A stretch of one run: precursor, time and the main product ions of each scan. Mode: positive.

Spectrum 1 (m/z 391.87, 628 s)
278.61 / 100.0%
148.84 / 72.3%
260.26 / 58.1%
166.66 / 30.9%
112.45 / 7.5%

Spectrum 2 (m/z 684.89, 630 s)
428.76 / 100.0%
429.76 / 43.4%
358.40 / 28.6%
354.87 / 10.6%
359.47 / 8.5%
428.14 / 5.2%
355.83 / 4.3%

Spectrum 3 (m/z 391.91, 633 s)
278.61 / 100.0%
148.87 / 72.6%
260.47 / 49.3%
166.66 / 30.3%
259.75 / 9.6%
112.59 / 6.1%

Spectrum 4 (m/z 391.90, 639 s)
278.62 / 100.0%
148.86 / 77.3%
260.35 / 55.5%
166.66 / 30.3%
112.35 / 4.8%

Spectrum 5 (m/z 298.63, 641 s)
298.80 / 100.0%
283.60 / 67.4%
281.29 / 49.9%
266.65 / 46.6%
279.76 / 40.9%
122.56 / 40.8%
227.12 / 36.0%
284.46 / 34.8%
293.46 / 30.2%
238.45 / 29.4%
256.94 / 26.0%
280.45 / 25.5%
241.85 / 20.1%
265.32 / 18.3%
139.66 / 18.3%
251.06 / 17.4%
237.18 / 17.3%
210.75 / 16.8%
248.36 / 16.8%
270.61 / 11.9%
166.77 / 10.0%
263.82 / 9.2%
212.33 / 8.7%
251.69 / 7.9%
150.99 / 7.4%
278.66 / 6.2%
262.95 / 5.5%
226.00 / 5.3%

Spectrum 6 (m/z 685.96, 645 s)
428.81 / 100.0%
429.84 / 90.3%
430.75 / 89.7%
358.45 / 36.8%
359.52 / 21.2%
360.58 / 16.8%
685.80 / 14.0%
356.78 / 11.3%
354.84 / 8.3%
355.79 / 7.5%
284.62 / 4.7%
446.84 / 4.4%
445.86 / 4.2%

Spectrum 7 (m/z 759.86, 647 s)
298.47 / 100.0%
503.74 / 79.2%
502.72 / 56.0%
429.79 / 44.0%
299.51 / 32.4%
358.45 / 29.5%
428.79 / 25.0%
504.63 / 23.0%
300.42 / 14.3%
430.63 / 13.2%
741.56 / 13.0%
280.76 / 10.1%
281.93 / 9.6%
282.76 / 9.2%
360.62 / 7.8%
359.48 / 5.4%
354.82 / 5.2%
355.74 / 4.7%
283.45 / 4.7%
342.14 / 4.2%

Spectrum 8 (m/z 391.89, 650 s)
278.66 / 100.0%
148.86 / 73.9%
260.38 / 53.6%
166.63 / 35.8%
259.35 / 10.2%
112.53 / 5.3%
277.92 / 4.9%

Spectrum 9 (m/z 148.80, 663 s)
148.86 / 100.0%
88.70 / 7.6%
130.63 / 7.3%
120.63 / 3.3%
72.60 / 2.6%
116.56 / 1.9%
96.54 / 1.7%
119.75 / 1.7%

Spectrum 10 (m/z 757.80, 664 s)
298.44 / 100.0%
502.73 / 62.6%
428.77 / 54.7%
358.24 / 21.0%
280.89 / 18.5%
297.75 / 17.9%
414.89 / 14.1%
354.74 / 11.8%
296.94 / 10.9%
282.48 / 9.8%
266.45 / 8.8%
757.89 / 7.6%
244.06 / 4.1%

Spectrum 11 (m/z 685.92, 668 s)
429.82 / 100.0%
430.78 / 57.4%
428.79 / 52.6%
358.37 / 28.3%
360.51 / 13.1%
359.45 / 11.4%
684.20 / 8.7%
685.75 / 7.6%
298.49 / 7.0%
667.66 / 5.8%
354.77 / 5.1%
444.78 / 5.1%
356.71 / 4.8%

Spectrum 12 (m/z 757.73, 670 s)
298.47 / 100.0%
502.69 / 68.1%
428.71 / 37.2%
358.43 / 34.6%
297.54 / 19.7%
280.90 / 17.3%
414.76 / 11.1%
354.72 / 6.6%
679.43 / 5.8%
282.12 / 5.3%
444.61 / 5.2%
264.66 / 5.2%
266.86 / 4.9%
280.22 / 4.0%

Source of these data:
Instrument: LCQ Advantage
Preparation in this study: Culture extracts fractionated into seven fractions (A-G), each run in triplicate; LC-MS/MS on an LCQ Advantage ion trap.
Run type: medium control
Treatment: taurolithocholic acid (TLCA)
Study: Biofilm inhibitor taurolithocholic acid alters colony morphology, specialized metabolism, and virulence of Pseudomonas aeruginosa
